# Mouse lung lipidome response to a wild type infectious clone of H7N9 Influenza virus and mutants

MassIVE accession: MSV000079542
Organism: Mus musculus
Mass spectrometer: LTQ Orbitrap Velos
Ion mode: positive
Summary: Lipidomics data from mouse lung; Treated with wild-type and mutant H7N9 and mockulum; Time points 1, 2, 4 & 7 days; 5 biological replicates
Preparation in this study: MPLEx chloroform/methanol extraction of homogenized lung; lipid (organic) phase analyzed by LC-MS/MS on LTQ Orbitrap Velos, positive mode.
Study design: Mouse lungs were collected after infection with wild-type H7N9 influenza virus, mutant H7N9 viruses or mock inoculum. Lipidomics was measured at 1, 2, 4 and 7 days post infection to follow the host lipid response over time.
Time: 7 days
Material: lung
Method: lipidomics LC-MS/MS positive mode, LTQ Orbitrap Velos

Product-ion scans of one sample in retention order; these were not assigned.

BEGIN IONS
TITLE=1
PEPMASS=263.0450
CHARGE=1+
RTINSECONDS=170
171.0994 13
175.1836 16
189.1861 13
192.2181 3
201.1283 8
206.0760 10
207.0551 10
235.2407 13
244.2335 6
245.2149 100
245.9985 13
246.8644 8
END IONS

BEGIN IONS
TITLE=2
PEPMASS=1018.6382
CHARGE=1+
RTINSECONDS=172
327.3381 14
419.1771 10
433.7058 17
500.4424 12
502.3287 23
533.4470 10
534.3907 24
535.5354 10
570.1221 28
604.4226 16
634.3582 14
641.5676 18
742.8740 10
758.4690 17
833.4543 15
848.4857 16
914.9629 11
930.7072 16
963.5905 27
973.8832 28
1000.6830 100
1001.3995 17
END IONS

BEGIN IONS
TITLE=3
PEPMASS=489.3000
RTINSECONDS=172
91.0212 2
108.1363 2
278.1507 2
314.7513 2
320.1097 7
321.1135 7
325.0413 2
375.1704 9
376.1725 66
377.1761 100
378.7024 2
430.6985 2
430.7420 2
432.2346 8
433.2383 36
END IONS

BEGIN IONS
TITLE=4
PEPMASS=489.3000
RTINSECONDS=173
375.1441 1
376.1751 7
377.1881 12
431.3155 3
432.3109 31
433.2390 100
433.8449 5
471.3512 1
END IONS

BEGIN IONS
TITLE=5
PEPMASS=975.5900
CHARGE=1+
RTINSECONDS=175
263.0054 6
263.9537 2
265.0521 2
319.0489 9
320.1665 9
321.2138 2
375.1053 45
376.1019 47
377.1251 21
431.2000 30
432.2275 50
433.2382 23
487.3163 57
488.2856 100
489.2920 56
919.5927 1
957.4116 3
END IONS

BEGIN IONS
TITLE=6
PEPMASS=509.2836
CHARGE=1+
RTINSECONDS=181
245.2733 3
247.0194 2
337.2931 100
355.3842 5
397.2491 3
417.2675 13
421.3364 3
422.3187 6
446.3817 4
449.2760 8
450.4056 3
453.2368 36
454.3284 11
463.4661 6
464.3890 5
465.5504 3
467.1821 3
473.4093 34
474.3411 5
490.5107 6
491.3419 68
492.3320 19
END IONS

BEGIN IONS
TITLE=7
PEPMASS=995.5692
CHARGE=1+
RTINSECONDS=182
251.2615 6
257.1677 6
505.3430 6
509.3256 100
554.4695 11
628.5608 6
633.7301 6
651.5620 9
739.5930 10
753.6630 10
797.4611 10
879.5288 11
908.7922 8
914.8154 14
915.7084 22
939.6705 23
951.6687 18
959.7644 25
968.0166 7
977.0487 26
977.7157 52
978.7113 47
END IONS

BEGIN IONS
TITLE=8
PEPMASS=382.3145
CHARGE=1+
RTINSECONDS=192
87.1152 1
103.0311 100
175.0296 56
212.0887 3
222.1269 2
280.2495 1
304.1939 2
308.2350 2
319.1858 6
322.1881 4
323.1922 2
324.1554 2
334.3166 1
336.2723 9
337.1916 28
338.2118 5
340.2900 2
346.2702 5
347.2072 7
350.2128 1
364.1912 48
365.2081 24
END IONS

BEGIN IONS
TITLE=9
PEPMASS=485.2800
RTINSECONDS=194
228.1817 5
297.0865 6
359.3392 4
361.2550 7
404.2866 7
421.4216 5
422.4380 20
425.2714 12
429.2621 100
430.4100 6
439.3936 11
440.3842 26
448.3243 4
449.5303 9
450.3751 14
453.2682 7
467.2328 78
468.3438 73
END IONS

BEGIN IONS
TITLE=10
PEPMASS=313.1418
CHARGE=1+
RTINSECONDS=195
91.0763 24
111.0859 3
129.0503 9
148.9744 27
171.1312 5
183.0379 16
184.0703 3
201.1333 6
205.0003 100
207.1310 6
213.0909 8
225.2238 8
239.0527 23
253.1354 8
267.2181 14
268.1767 5
271.2198 5
277.2954 10
281.3021 9
294.3418 4
295.1911 52
296.2337 10
END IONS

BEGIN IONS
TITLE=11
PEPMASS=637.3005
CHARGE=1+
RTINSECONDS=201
92.8870 6
95.0934 6
97.9730 6
128.9528 42
144.9267 100
160.9006 21
184.1926 6
219.9220 6
236.2004 6
242.2284 6
331.8294 6
337.0251 10
363.7786 6
368.3983 7
392.4512 6
393.0769 9
419.9686 6
438.7232 7
525.1824 14
591.1052 7
END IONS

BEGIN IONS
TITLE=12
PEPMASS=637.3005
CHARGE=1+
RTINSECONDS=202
335.2837 8
393.3649 7
401.2343 8
449.3414 6
473.0167 47
473.9419 6
489.1304 7
490.7992 10
505.3401 7
539.0172 44
539.9023 12
554.9459 100
555.8893 13
563.4147 10
574.2751 6
577.3580 19
579.2742 19
581.3715 91
592.9208 60
605.1608 16
619.4194 18
620.4423 10
END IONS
